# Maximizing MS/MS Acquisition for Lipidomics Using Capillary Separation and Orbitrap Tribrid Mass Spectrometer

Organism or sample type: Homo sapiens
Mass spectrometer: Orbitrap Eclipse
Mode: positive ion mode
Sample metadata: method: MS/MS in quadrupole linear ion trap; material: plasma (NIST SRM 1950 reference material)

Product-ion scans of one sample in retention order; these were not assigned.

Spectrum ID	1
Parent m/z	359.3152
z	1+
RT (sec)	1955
54.922 : 7, 56.984 : 13, 71.065 : 6
73.074 : 7, 81.049 : 7, 91.035 : 8
95.094 : 10, 97.065 : 7, 99.009 : 100
100.029 : 38, 109.145 : 5, 177.096 : 7
226.028 : 8, 237.968 : 6, 269.199 : 4
270.120 : 13, 341.231 : 10

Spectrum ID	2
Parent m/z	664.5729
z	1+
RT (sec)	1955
174.904 : 5, 184.011 : 4, 187.094 : 5
395.294 : 9, 396.163 : 16, 440.069 : 11
441.224 : 17, 495.377 : 20, 496.388 : 67
497.359 : 100, 499.750 : 6, 514.770 : 12
541.752 : 7, 552.247 : 31, 553.360 : 87
608.382 : 12, 609.377 : 70, 623.945 : 11
630.636 : 6, 648.026 : 5, 648.510 : 73

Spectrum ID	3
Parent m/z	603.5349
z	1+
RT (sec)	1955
67.010 : 37, 69.020 : 34, 70.992 : 39
81.023 : 77, 83.101 : 51, 93.081 : 18
95.112 : 100, 98.980 : 9, 107.045 : 20
109.080 : 59, 111.111 : 22, 121.058 : 34
123.106 : 27, 135.029 : 26, 137.172 : 16
149.045 : 13, 162.920 : 12, 262.330 : 16
263.207 : 30, 265.114 : 24, 413.842 : 16
512.842 : 14

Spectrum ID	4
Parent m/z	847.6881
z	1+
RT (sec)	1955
86.000 : 10, 184.008 : 100, 185.094 : 30
186.097 : 11, 788.883 : 7

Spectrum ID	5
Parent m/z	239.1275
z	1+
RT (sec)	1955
57.000 : 35, 59.041 : 9, 67.026 : 9
69.012 : 7, 73.078 : 50, 81.027 : 11
85.102 : 7, 89.011 : 22, 91.101 : 42
94.999 : 16, 97.099 : 8, 105.040 : 26
109.060 : 11, 123.026 : 17, 133.041 : 8
137.113 : 7, 151.060 : 8, 161.087 : 8
163.086 : 8, 183.127 : 11, 197.085 : 11
221.045 : 100

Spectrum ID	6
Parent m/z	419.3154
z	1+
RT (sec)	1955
56.953 : 51, 57.914 : 15, 71.033 : 93
81.016 : 25, 83.075 : 11, 85.083 : 52
89.062 : 16, 95.032 : 17, 97.012 : 14
108.997 : 19, 132.994 : 9, 135.086 : 15
139.952 : 13, 148.995 : 51, 149.995 : 74
150.944 : 25, 171.066 : 100, 172.147 : 98
177.174 : 10, 289.316 : 11, 329.050 : 9
403.404 : 18

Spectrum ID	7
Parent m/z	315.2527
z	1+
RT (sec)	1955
54.932 : 25, 56.975 : 37, 68.958 : 18
71.096 : 33, 81.070 : 29, 83.104 : 8
90.984 : 53, 92.034 : 34, 93.094 : 21
97.035 : 24, 111.115 : 14, 121.037 : 64
139.076 : 100, 149.086 : 33, 150.009 : 17
150.979 : 12, 159.088 : 14, 185.053 : 36
203.013 : 89, 225.024 : 13, 226.133 : 23
227.085 : 16

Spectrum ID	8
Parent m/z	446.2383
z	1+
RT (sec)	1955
72.959 : 25, 74.031 : 6, 91.075 : 20
99.033 : 64, 149.039 : 14, 149.951 : 11
167.038 : 15, 168.070 : 8, 185.053 : 7
186.122 : 10, 203.047 : 21, 204.026 : 23
205.117 : 8, 223.007 : 8, 225.069 : 6
226.009 : 6, 325.026 : 5, 325.952 : 13
341.905 : 11, 343.946 : 8, 359.025 : 30
359.926 : 100

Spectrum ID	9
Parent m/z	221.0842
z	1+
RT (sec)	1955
57.060 : 8, 73.072 : 22, 74.968 : 9
91.044 : 15, 93.035 : 12, 95.088 : 4
135.093 : 5, 148.924 : 100, 177.034 : 7
208.984 : 8

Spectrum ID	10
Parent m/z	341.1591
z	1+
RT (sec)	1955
54.988 : 15, 56.962 : 100, 67.022 : 10
69.003 : 16, 73.030 : 65, 81.005 : 23
83.106 : 25, 85.114 : 39, 89.062 : 6
91.071 : 55, 95.071 : 37, 99.031 : 30
103.128 : 5, 109.077 : 22, 111.078 : 11
123.025 : 10, 125.126 : 4, 267.150 : 6
285.300 : 19, 324.988 : 23

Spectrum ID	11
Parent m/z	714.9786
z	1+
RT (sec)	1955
120.984 : 11, 354.737 : 12, 355.862 : 40
383.659 : 100, 398.871 : 34, 399.781 : 23
424.937 : 10, 425.713 : 69, 440.455 : 16
440.902 : 33, 467.891 : 88, 482.750 : 40
483.268 : 11, 509.877 : 83, 513.742 : 19
535.807 : 10, 541.975 : 28, 562.927 : 16
577.761 : 43, 578.091 : 30, 590.905 : 14
604.940 : 42

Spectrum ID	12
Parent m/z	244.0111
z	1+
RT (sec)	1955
54.951 : 90, 56.976 : 5, 68.974 : 4
69.935 : 5, 72.982 : 22, 81.071 : 5
83.013 : 100, 97.125 : 7, 102.127 : 5
109.091 : 5, 112.042 : 8, 123.153 : 5
142.003 : 5, 159.906 : 14, 160.211 : 6
162.981 : 5, 183.891 : 5, 188.044 : 16
198.014 : 10, 202.074 : 4, 215.937 : 12
226.088 : 13

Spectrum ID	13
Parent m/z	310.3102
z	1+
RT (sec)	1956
57.014 : 29, 58.992 : 48, 59.911 : 12
69.055 : 27, 80.907 : 9, 83.038 : 18
97.056 : 41, 100.093 : 17, 101.087 : 100
106.997 : 16, 111.024 : 18, 123.065 : 25
123.990 : 10, 125.146 : 17, 135.042 : 15
138.996 : 9, 149.019 : 13, 162.991 : 14
249.978 : 10, 265.039 : 15, 275.009 : 18
293.216 : 11

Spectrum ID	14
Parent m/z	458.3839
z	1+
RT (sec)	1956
73.950 : 15, 87.987 : 18, 102.027 : 15
109.019 : 24, 127.109 : 96, 153.036 : 32
181.001 : 53, 184.966 : 11, 199.046 : 46
203.129 : 75, 257.115 : 12, 291.120 : 17
308.321 : 100, 311.220 : 14, 315.195 : 11
325.656 : 10, 358.375 : 13, 398.322 : 10
402.141 : 32, 414.161 : 14, 430.692 : 16
440.120 : 12

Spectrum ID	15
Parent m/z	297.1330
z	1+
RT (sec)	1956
54.892 : 22, 56.949 : 21, 69.018 : 16
71.030 : 11, 72.974 : 24, 75.067 : 11
81.022 : 17, 83.005 : 9, 91.015 : 26
93.064 : 11, 95.093 : 10, 97.006 : 12
109.036 : 6, 121.148 : 16, 133.047 : 11
139.081 : 10, 225.079 : 35, 226.059 : 17
226.949 : 100, 228.990 : 23, 281.044 : 19
283.020 : 16

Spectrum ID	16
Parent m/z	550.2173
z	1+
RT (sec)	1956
221.975 : 6, 223.116 : 5, 223.956 : 5
239.105 : 6, 239.906 : 6, 240.251 : 6
241.020 : 12, 242.070 : 5, 301.137 : 5
302.091 : 4, 313.154 : 5, 356.705 : 23
357.175 : 5, 384.802 : 100, 426.781 : 53
441.193 : 5, 468.833 : 30, 497.298 : 12
510.981 : 15

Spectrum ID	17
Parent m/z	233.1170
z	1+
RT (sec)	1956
55.039 : 30, 56.987 : 100, 58.987 : 29
69.004 : 37, 80.936 : 22, 94.977 : 43
105.010 : 28, 107.041 : 29, 120.955 : 39
130.995 : 24, 135.079 : 28, 149.064 : 34
159.096 : 45, 163.157 : 47, 173.094 : 36
175.092 : 20, 176.978 : 81, 178.036 : 28
187.239 : 21, 191.080 : 41, 205.124 : 36
215.116 : 66

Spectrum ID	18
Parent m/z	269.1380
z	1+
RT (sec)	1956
46.014 : 9, 54.948 : 48, 56.006 : 24
56.972 : 54, 69.086 : 14, 71.082 : 44
80.971 : 15, 83.111 : 14, 85.094 : 7
88.020 : 25, 95.129 : 10, 96.992 : 10
99.037 : 100, 100.022 : 73, 109.133 : 17
121.027 : 8, 124.863 : 12, 158.067 : 43
168.051 : 9, 210.131 : 9, 227.956 : 18
241.979 : 15

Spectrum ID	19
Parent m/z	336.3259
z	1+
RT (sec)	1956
56.936 : 44, 58.090 : 23, 66.943 : 32
68.978 : 100, 71.037 : 21, 80.967 : 40
83.023 : 30, 85.053 : 36, 95.082 : 59
100.054 : 41, 109.088 : 34, 123.097 : 57
133.025 : 40, 147.184 : 27, 148.972 : 30
149.971 : 30, 150.991 : 36, 229.194 : 22
240.142 : 34, 294.008 : 33, 318.030 : 32
319.310 : 86

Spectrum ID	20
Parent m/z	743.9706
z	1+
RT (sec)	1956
86.026 : 9, 183.953 : 60, 355.110 : 11
384.803 : 14, 399.917 : 8, 412.670 : 42
427.765 : 28, 441.714 : 7, 454.881 : 37
468.871 : 9, 483.716 : 8, 484.245 : 8
484.751 : 11, 496.847 : 50, 510.928 : 12
511.889 : 100, 525.913 : 13, 538.830 : 95
578.638 : 19, 579.015 : 7, 620.963 : 79
701.901 : 8

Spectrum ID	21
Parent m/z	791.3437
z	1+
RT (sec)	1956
184.003 : 100, 264.289 : 4, 314.294 : 13
315.352 : 18, 733.621 : 5, 775.187 : 4
775.575 : 5

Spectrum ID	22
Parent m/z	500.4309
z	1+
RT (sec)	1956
55.965 : 5, 74.015 : 100, 185.148 : 5
203.124 : 11, 444.203 : 7, 500.427 : 13

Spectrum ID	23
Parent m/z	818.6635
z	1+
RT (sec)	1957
184.124 : 100, 185.032 : 8, 186.116 : 7
635.576 : 12, 759.517 : 15

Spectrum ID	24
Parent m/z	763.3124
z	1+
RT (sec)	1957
184.071 : 100, 185.012 : 29, 186.034 : 14
286.159 : 11

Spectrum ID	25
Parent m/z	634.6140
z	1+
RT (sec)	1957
81.117 : 8, 250.268 : 12, 262.273 : 100
264.244 : 18, 266.333 : 8, 280.271 : 8
337.293 : 34, 384.739 : 44, 398.818 : 17
399.733 : 16, 426.939 : 35, 441.823 : 26
468.785 : 38, 482.763 : 8, 483.871 : 26
496.808 : 12, 497.690 : 10, 510.911 : 41
525.856 : 23, 552.953 : 41, 616.423 : 14
616.738 : 23

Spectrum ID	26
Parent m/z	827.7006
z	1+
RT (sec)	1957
86.100 : 5, 184.049 : 100, 185.074 : 11
646.498 : 11

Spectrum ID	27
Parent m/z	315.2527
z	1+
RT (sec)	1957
54.999 : 68, 56.900 : 86, 71.010 : 45
81.090 : 52, 83.064 : 18, 84.982 : 35
90.884 : 18, 93.081 : 15, 95.132 : 20
97.115 : 29, 102.104 : 48, 121.016 : 29
122.079 : 35, 139.128 : 75, 140.137 : 57
148.921 : 36, 176.108 : 29, 186.013 : 23
203.060 : 55, 204.129 : 70, 216.090 : 100
227.204 : 41

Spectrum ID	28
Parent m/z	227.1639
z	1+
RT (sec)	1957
54.977 : 100, 72.966 : 19, 83.032 : 52
100.111 : 4

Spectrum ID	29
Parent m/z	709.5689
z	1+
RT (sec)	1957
183.974 : 8, 378.879 : 4, 401.231 : 5
541.417 : 8, 567.873 : 4, 597.456 : 73
653.539 : 100

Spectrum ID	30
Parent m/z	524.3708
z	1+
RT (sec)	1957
86.085 : 5, 104.120 : 79, 184.056 : 100
506.255 : 10, 506.558 : 7, 524.373 : 59

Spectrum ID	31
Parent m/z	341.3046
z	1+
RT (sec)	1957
54.901 : 18, 56.954 : 100, 57.933 : 28
69.018 : 13, 71.093 : 56, 72.056 : 16
72.985 : 54, 73.991 : 19, 83.064 : 24
85.107 : 58, 86.024 : 14, 91.077 : 43
92.019 : 21, 95.086 : 25, 97.072 : 16
99.043 : 55, 100.004 : 27, 109.034 : 13
110.033 : 17, 111.129 : 11, 286.186 : 10
326.055 : 12

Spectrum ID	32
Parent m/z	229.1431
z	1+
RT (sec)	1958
55.057 : 13, 57.007 : 8, 83.085 : 8
88.034 : 9, 95.083 : 5, 100.032 : 100
105.063 : 4, 108.015 : 10, 114.095 : 17
115.089 : 6, 123.087 : 5, 150.930 : 10
211.065 : 4

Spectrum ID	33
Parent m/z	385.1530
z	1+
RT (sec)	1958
73.017 : 20, 91.004 : 19, 149.013 : 21
150.915 : 9, 166.990 : 20, 221.057 : 24
222.076 : 10, 223.010 : 37, 224.975 : 59
226.084 : 27, 227.051 : 100, 227.961 : 9
229.124 : 9, 238.986 : 27, 240.072 : 9
241.052 : 52, 283.061 : 12, 297.074 : 20
298.887 : 16, 299.216 : 12, 301.097 : 26
359.065 : 14

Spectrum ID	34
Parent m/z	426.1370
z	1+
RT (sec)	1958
57.080 : 6, 85.104 : 7, 101.000 : 19
173.164 : 4, 184.084 : 10, 229.025 : 53
230.964 : 5, 271.105 : 28, 314.384 : 4
349.091 : 18, 353.805 : 6, 355.766 : 100
357.962 : 6, 369.940 : 5, 383.852 : 18
390.183 : 5, 408.428 : 5

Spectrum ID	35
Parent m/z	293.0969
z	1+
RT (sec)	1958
56.975 : 9, 59.056 : 7, 69.029 : 6
71.038 : 5, 81.055 : 7, 95.022 : 7
101.025 : 53, 109.132 : 7, 122.991 : 100
149.009 : 23, 152.952 : 4, 181.169 : 7
197.023 : 14, 209.131 : 7, 233.227 : 5
237.128 : 7, 247.027 : 4, 275.295 : 5

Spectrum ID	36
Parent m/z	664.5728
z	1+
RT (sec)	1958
439.251 : 19, 495.246 : 100, 551.418 : 79
607.409 : 38

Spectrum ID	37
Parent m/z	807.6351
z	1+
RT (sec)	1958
184.051 : 100, 185.046 : 13, 624.626 : 18
748.551 : 8

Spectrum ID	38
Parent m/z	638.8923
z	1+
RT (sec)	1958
81.072 : 8, 95.067 : 5, 97.133 : 5
121.132 : 6, 265.246 : 11, 337.171 : 5
339.280 : 100, 341.206 : 6, 354.416 : 18
358.770 : 8, 372.322 : 5, 444.696 : 8
456.882 : 4, 473.022 : 9, 498.709 : 5
500.710 : 5, 501.847 : 5, 514.871 : 5
603.572 : 38, 604.086 : 6, 620.656 : 18
621.063 : 7

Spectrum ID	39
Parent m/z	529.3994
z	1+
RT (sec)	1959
86.078 : 5, 104.086 : 73, 184.034 : 100
511.421 : 18

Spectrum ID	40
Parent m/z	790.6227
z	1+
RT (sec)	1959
86.093 : 4, 184.006 : 100, 185.068 : 20
186.085 : 10

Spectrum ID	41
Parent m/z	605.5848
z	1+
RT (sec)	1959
266.327 : 100, 284.324 : 19, 340.391 : 32
588.747 : 65

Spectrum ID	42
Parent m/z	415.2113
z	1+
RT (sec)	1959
70.987 : 7, 84.988 : 4, 91.081 : 6
110.969 : 5, 119.037 : 100, 120.119 : 61
129.053 : 5, 346.078 : 13

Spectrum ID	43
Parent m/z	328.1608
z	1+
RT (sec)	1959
57.013 : 10, 72.980 : 9, 90.977 : 6
98.967 : 17, 221.120 : 67, 224.986 : 24
227.089 : 10, 229.042 : 5, 233.177 : 5
233.974 : 11, 239.137 : 100, 251.180 : 5
275.278 : 4

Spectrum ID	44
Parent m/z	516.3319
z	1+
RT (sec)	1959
57.064 : 6, 85.105 : 13, 102.104 : 100
119.093 : 31, 127.088 : 8, 135.116 : 5
225.855 : 6, 327.242 : 22, 355.204 : 30
457.037 : 7, 460.425 : 4, 474.481 : 4

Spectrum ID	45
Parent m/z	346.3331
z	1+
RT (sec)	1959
56.906 : 20, 67.082 : 7, 74.081 : 8
80.932 : 20, 83.072 : 19, 85.082 : 9
94.984 : 14, 97.022 : 12, 99.079 : 39
102.038 : 11, 107.141 : 6, 135.100 : 14
144.869 : 9, 148.904 : 9, 199.240 : 7
246.040 : 14, 250.937 : 7, 272.221 : 7
311.250 : 6, 318.107 : 8, 328.278 : 10
346.334 : 100

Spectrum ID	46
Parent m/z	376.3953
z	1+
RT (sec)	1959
56.982 : 32, 67.031 : 39, 72.956 : 25
83.107 : 33, 89.054 : 27, 99.132 : 62
100.042 : 23, 113.857 : 24, 123.102 : 79
135.133 : 90, 142.154 : 26, 147.158 : 93
148.989 : 63, 161.013 : 71, 171.099 : 26
175.166 : 44, 254.208 : 22, 266.313 : 23
267.276 : 22, 280.184 : 21, 334.250 : 28
341.419 : 100

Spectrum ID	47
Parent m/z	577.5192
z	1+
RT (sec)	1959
66.948 : 29, 69.099 : 32, 71.088 : 46
81.018 : 64, 82.999 : 66, 85.106 : 39
95.075 : 100, 97.023 : 57, 109.038 : 73
121.087 : 33, 123.102 : 37, 125.034 : 11
134.988 : 26, 137.147 : 21, 151.048 : 10
239.223 : 42, 247.269 : 9, 251.106 : 17
265.172 : 58, 326.262 : 8, 517.246 : 14
559.462 : 8

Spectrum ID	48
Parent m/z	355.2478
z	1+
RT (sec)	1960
57.011 : 18, 71.009 : 4, 73.011 : 72
80.989 : 5, 91.022 : 58, 95.132 : 7
149.029 : 9, 165.052 : 5, 193.137 : 4
221.248 : 6, 231.248 : 4, 249.255 : 16
267.130 : 14, 268.911 : 15, 285.015 : 100
337.337 : 6

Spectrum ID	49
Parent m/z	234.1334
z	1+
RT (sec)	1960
44.987 : 22, 54.947 : 22, 56.906 : 11
59.024 : 6, 73.002 : 5, 83.005 : 18
99.053 : 15, 99.982 : 5, 101.023 : 9
108.979 : 5, 111.036 : 70, 129.010 : 14
147.013 : 11, 155.020 : 79, 173.013 : 91
178.069 : 7, 188.028 : 7, 199.070 : 18
206.014 : 4, 216.119 : 10, 217.158 : 100

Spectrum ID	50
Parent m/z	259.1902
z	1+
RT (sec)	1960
56.955 : 54, 95.093 : 36, 98.988 : 58
101.115 : 51, 106.924 : 49, 111.124 : 59
119.112 : 52, 120.986 : 64, 123.114 : 100
129.042 : 63, 135.105 : 33, 147.085 : 43
149.051 : 39, 161.049 : 42, 173.098 : 40
175.155 : 51, 177.089 : 30, 199.096 : 55
203.250 : 43, 217.049 : 31, 230.946 : 32
240.947 : 47

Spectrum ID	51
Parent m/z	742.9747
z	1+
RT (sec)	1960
184.093 : 100, 383.473 : 5, 411.771 : 12
426.802 : 5, 453.892 : 6, 454.295 : 5
468.731 : 4, 495.715 : 8, 496.187 : 9
510.788 : 21, 524.707 : 5, 537.879 : 24
619.770 : 16, 620.204 : 5

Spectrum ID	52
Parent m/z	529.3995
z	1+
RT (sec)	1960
104.073 : 56, 105.051 : 9, 183.988 : 100
184.984 : 24, 201.994 : 5, 369.358 : 21
512.472 : 16

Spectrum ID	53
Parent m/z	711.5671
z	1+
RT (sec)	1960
109.133 : 5, 528.497 : 7, 570.703 : 100
598.386 : 5, 599.506 : 18, 652.506 : 10
655.602 : 22

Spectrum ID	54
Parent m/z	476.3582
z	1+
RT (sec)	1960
73.033 : 12, 91.118 : 9, 117.092 : 5
149.004 : 52, 167.026 : 40, 221.060 : 77
223.025 : 5, 224.940 : 85, 226.988 : 11
239.075 : 100, 281.075 : 18, 285.059 : 4
295.099 : 68, 298.955 : 92, 313.126 : 14
354.992 : 11, 369.174 : 64, 381.226 : 19

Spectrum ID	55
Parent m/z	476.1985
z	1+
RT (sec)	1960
102.051 : 17, 123.159 : 19, 141.978 : 100
149.005 : 29, 222.083 : 32, 223.089 : 44
224.107 : 19, 225.028 : 53, 225.993 : 31
226.839 : 20, 227.195 : 21, 240.034 : 61
240.990 : 38, 242.187 : 20, 295.970 : 30
297.183 : 21, 298.031 : 27, 299.927 : 16
300.914 : 33, 301.963 : 49, 371.189 : 27
372.140 : 49

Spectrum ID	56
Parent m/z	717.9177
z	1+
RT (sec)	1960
184.131 : 100, 356.812 : 13, 358.699 : 26
386.800 : 64, 401.896 : 17, 403.027 : 14
428.009 : 17, 428.764 : 54, 469.754 : 13
470.872 : 30, 484.784 : 14, 485.878 : 25
496.808 : 14, 512.886 : 68, 516.986 : 24
523.798 : 16, 527.846 : 13, 538.894 : 14
544.795 : 19, 565.946 : 28, 580.799 : 49
607.998 : 27

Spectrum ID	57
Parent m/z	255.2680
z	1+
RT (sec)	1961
54.979 : 46, 56.972 : 88, 68.968 : 54
71.054 : 36, 81.108 : 39, 83.083 : 33
95.072 : 56, 97.034 : 68, 107.032 : 30
109.053 : 28, 111.083 : 27, 114.043 : 27
124.980 : 30, 135.027 : 27, 141.977 : 29
167.165 : 25, 171.107 : 27, 181.133 : 22
185.067 : 26, 195.047 : 39, 199.030 : 100
237.087 : 46

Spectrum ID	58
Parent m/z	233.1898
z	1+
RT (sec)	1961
54.926 : 17, 57.016 : 100, 69.017 : 29
93.003 : 15, 105.048 : 18, 107.095 : 34
109.058 : 22, 119.016 : 17, 121.047 : 27
131.014 : 15, 133.030 : 17, 135.115 : 21
145.184 : 32, 149.080 : 25, 159.137 : 29
162.998 : 29, 173.054 : 27, 177.114 : 63
191.138 : 16, 205.138 : 28, 215.025 : 32
217.961 : 15

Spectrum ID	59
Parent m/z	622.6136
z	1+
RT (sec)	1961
184.036 : 9, 236.217 : 7, 264.246 : 89
278.202 : 8, 300.329 : 5, 358.996 : 6
415.012 : 5, 429.697 : 5, 443.234 : 5
455.365 : 5, 456.958 : 5, 471.894 : 5
485.752 : 5, 498.797 : 19, 513.726 : 12
514.083 : 5, 540.877 : 16, 586.474 : 6
586.803 : 6, 604.614 : 42, 605.122 : 6
622.609 : 100

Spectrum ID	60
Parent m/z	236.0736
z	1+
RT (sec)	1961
55.934 : 11, 56.915 : 37, 58.017 : 15
58.890 : 4, 76.965 : 9, 95.084 : 28
96.090 : 5, 104.020 : 13, 104.974 : 5
133.137 : 8, 135.022 : 6, 140.958 : 54
179.173 : 10, 180.093 : 35, 219.078 : 100

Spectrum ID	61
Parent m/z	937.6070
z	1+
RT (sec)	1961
104.134 : 19, 205.878 : 6, 246.916 : 4
305.935 : 100, 652.584 : 6, 760.651 : 15

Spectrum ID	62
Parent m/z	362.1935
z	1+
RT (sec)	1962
80.942 : 35, 90.957 : 31, 95.970 : 30
102.067 : 57, 122.996 : 57, 132.129 : 55
135.050 : 59, 140.039 : 31, 166.998 : 35
173.023 : 38, 173.870 : 66, 182.990 : 31
187.053 : 29, 190.829 : 34, 250.105 : 68
270.179 : 45, 276.305 : 34, 302.263 : 40
305.682 : 31, 309.177 : 44, 334.223 : 34
344.176 : 100

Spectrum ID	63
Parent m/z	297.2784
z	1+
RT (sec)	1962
54.967 : 22, 57.032 : 23, 68.970 : 12
70.990 : 9, 72.969 : 19, 74.981 : 5
81.031 : 14, 83.086 : 12, 93.113 : 8
109.057 : 5, 121.132 : 7, 123.050 : 5
149.070 : 5, 224.925 : 26, 225.261 : 9
226.146 : 18, 227.069 : 100, 229.082 : 13
278.997 : 5, 281.009 : 9, 283.032 : 14
297.278 : 22
